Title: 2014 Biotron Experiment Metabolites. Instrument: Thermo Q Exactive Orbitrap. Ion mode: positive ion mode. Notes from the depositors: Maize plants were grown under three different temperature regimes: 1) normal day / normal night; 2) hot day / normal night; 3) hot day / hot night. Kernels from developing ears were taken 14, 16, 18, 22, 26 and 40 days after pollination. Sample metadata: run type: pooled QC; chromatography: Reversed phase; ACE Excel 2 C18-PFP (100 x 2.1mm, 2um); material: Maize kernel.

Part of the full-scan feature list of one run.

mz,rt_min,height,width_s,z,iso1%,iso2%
112.088,17.01,1.2e6,1,-,-,-
84.056,17.01,1.0e6,1,-,-,-
99.092,17.01,7.3e5,2,-,-,-
117.066,17.01,6.8e5,3,-,-,-
113.072,17.04,1.3e7,5,1,5,-
83.061,17.04,1.6e7,2,-,-,-
140.082,17.04,5.8e6,6,-,-,-
98.072,17.04,1.8e6,7,1,1,-
109.076,17.04,1.3e6,5,1,7,-
192.101,17.04,1.3e6,5,1,8,-
73.053,17.04,8.8e5,4,1,4,-
96.069,17.04,8.6e5,5,-,-,-
124.087,17.05,1.0e7,5,1,6,-
107.061,17.06,6.2e6,2,-,-,-
99.056,17.08,1.2e7,6,1,5,-
110.048,17.08,7.0e5,6,-,-,-
126.079,17.08,1.4e6,5,1,8,-
151.074,17.08,7.6e5,5,1,7,-
148.087,17.09,7.9e5,6,-,-,-
174.090,17.09,2.3e7,4,1,9,1
133.064,17.09,1.4e7,10,1,6,-
125.071,17.09,8.7e6,5,1,6,4
197.103,17.09,1.7e6,6,1,9,-
122.072,17.09,1.3e6,14,-,-,-
149.095,17.09,1.1e6,15,1,9,-
166.098,17.09,1.1e6,6,-,-,-
108.069,17.10,5.9e7,6,1,7,1
107.061,17.10,2.5e7,4,-,-,-
81.046,17.10,2.3e7,3,-,-,-
179.093,17.10,2.1e7,8,1,8,-
167.093,17.10,1.9e7,6,-,-,-
153.090,17.10,8.0e6,9,1,6,-
84.056,17.10,7.8e6,4,1,3,-
202.109,17.10,7.4e6,8,1,10,-
126.066,17.10,5.8e6,5,1,5,-
229.133,17.10,1.7e6,4,1,10,-
188.106,17.10,1.6e6,9,1,9,-
138.066,17.10,1.5e6,7,1,6,-
95.061,17.10,1.5e6,8,1,4,4
206.116,17.10,1.4e6,4,1,10,-
96.056,17.10,1.3e6,5,1,4,-
220.119,17.10,1.0e6,4,1,10,-
243.136,17.10,1.0e6,6,1,11,-
121.064,17.10,8.4e5,12,-,-,-
83.061,17.11,1.4e7,3,-,-,-
177.109,17.11,3.8e6,9,-,-,-
111.080,17.11,1.4e6,9,1,5,-
168.096,17.11,1.2e6,6,1,2,-
190.109,17.11,8.7e5,7,-,-,-
98.048,17.12,2.6e6,9,-,-,-
163.098,17.12,1.3e6,10,-,-,-
94.053,17.13,1.3e7,3,1,5,-
176.106,17.14,3.8e7,10,-,-,-
94.053,17.16,2.1e7,2,-,-,-
81.046,17.16,1.9e7,3,-,-,-
112.064,17.19,1.0e7,9,1,5,-
91.030,17.19,1.0e6,3,-,-,-
107.061,17.20,2.8e7,5,-,-,-
108.056,17.20,9.4e5,16,1,7,-
150.066,17.20,8.3e5,6,1,6,-
175.098,17.20,7.8e5,12,-,-,-
94.053,17.20,3.4e7,3,-,-,-
85.040,17.24,5.0e6,4,-,-,-
94.053,17.26,3.6e7,4,-,-,-
81.046,17.26,1.2e7,3,-,-,-
79.030,17.26,2.5e6,11,-,-,-
93.045,17.26,2.3e6,8,-,-,-
85.040,17.28,8.4e6,3,-,-,-
71.037,17.38,8.1e5,12,-,-,-
94.053,17.39,3.7e7,8,-,-,-
94.053,17.43,4.0e7,2,-,-,-
107.061,17.43,1.3e7,1,-,-,-
95.061,17.44,1.6e6,5,-,-,-
85.040,17.45,1.6e7,10,-,-,-
81.046,17.45,1.1e7,2,-,-,-
94.053,17.46,4.2e7,3,-,-,-
